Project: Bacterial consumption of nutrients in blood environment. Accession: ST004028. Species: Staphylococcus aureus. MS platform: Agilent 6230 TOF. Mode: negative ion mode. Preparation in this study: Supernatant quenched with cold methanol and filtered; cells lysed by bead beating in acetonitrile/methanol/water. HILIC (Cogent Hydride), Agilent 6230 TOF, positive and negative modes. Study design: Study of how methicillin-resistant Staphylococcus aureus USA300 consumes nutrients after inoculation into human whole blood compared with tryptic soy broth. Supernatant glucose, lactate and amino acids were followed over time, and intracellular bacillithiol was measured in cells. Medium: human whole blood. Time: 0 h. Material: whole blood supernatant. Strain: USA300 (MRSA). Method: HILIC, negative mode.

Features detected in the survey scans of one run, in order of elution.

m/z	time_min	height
711.219	5.51	7.4e3
725.875	5.54	1.6e4
1066.914	5.54	6.3e3
453.925	5.56	1.3e4
617.883	5.56	6.3e3
758.865	5.57	3.2e4
894.840	5.59	2.5e4
1166.791	5.59	1.7e4
1021.620	5.59	8.9e3
657.887	5.62	1.8e4
861.852	5.62	1.2e4
827.356	5.62	1.0e4
1065.808	5.62	9.2e3
657.387	5.62	9.0e3
1025.805	5.62	8.3e3
983.823	5.62	7.1e3
759.370	5.64	1.1e4
793.362	5.64	9.7e3
1133.297	5.64	8.5e3
1017.816	5.64	6.9e3
1153.793	5.64	6.1e3
690.878	5.66	3.1e4
826.852	5.66	2.9e4
250.963	5.66	6.9e3
622.890	5.67	2.9e4
962.827	5.67	2.6e4
1030.815	5.67	2.0e4
1098.802	5.67	2.0e4
963.331	5.67	9.9e3
895.345	5.67	9.7e3
1031.319	5.67	9.3e3
1065.310	5.67	9.2e3
136.982	5.67	8.4e3
1119.782	5.67	7.8e3
554.904	5.67	7.1e3
881.842	5.67	6.8e3
949.829	5.67	6.2e3
997.324	5.69	9.3e3
1187.787	5.69	6.5e3
1132.795	5.71	3.1e4
623.408	5.71	7.2e3
1059.797	5.71	6.7e3
1085.805	5.71	6.3e3
1051.810	5.71	6.2e3
1064.807	5.72	3.5e4
385.937	5.72	1.4e4
725.375	5.72	1.0e4
691.382	5.74	9.1e3
522.913	5.79	7.1e3
632.318	5.81	6.1e3
929.337	5.82	9.8e3
118.049	5.82	7.7e3
302.999	5.82	6.6e3
564.331	5.84	7.1e3
676.304	5.86	9.5e3
812.279	5.86	7.9e3
254.024	5.86	7.3e3
948.252	5.86	6.7e3
661.949	5.86	6.6e3
186.037	5.87	1.1e4
744.291	5.87	8.8e3
880.266	5.87	7.1e3
540.328	5.89	1.3e4
608.317	5.89	1.0e4
1099.306	5.89	9.5e3
1152.211	5.89	7.0e3
779.860	5.89	6.5e3
111.864	5.91	7.6e3
362.940	5.91	6.5e3
301.064	5.91	6.3e3
218.948	5.94	1.9e4
590.900	5.97	7.6e3
997.826	6.01	9.8e3
1133.803	6.01	8.4e3
1167.294	6.01	7.3e3
1037.984	6.02	7.5e3
958.947	6.02	6.5e3
623.416	6.09	7.0e3
301.067	6.12	8.9e3
658.889	6.14	6.8e3
240.008	6.16	6.8e3
182.985	6.17	7.3e3
511.958	6.17	6.3e3
1037.997	6.19	8.6e3
740.868	6.19	8.2e3
647.930	6.19	8.1e3
104.033	6.19	7.7e3
579.944	6.19	7.0e3
145.972	6.19	6.5e3
181.976	6.21	1.3e4
715.917	6.21	7.5e3
564.332	6.22	6.9e3
172.020	6.24	1.1e4
136.984	6.26	1.1e4
417.011	6.26	1.1e4
339.230	6.27	1.9e4
756.946	6.27	1.4e4
676.304	6.27	1.0e4
210.967	6.27	6.5e3
632.319	6.27	6.4e3
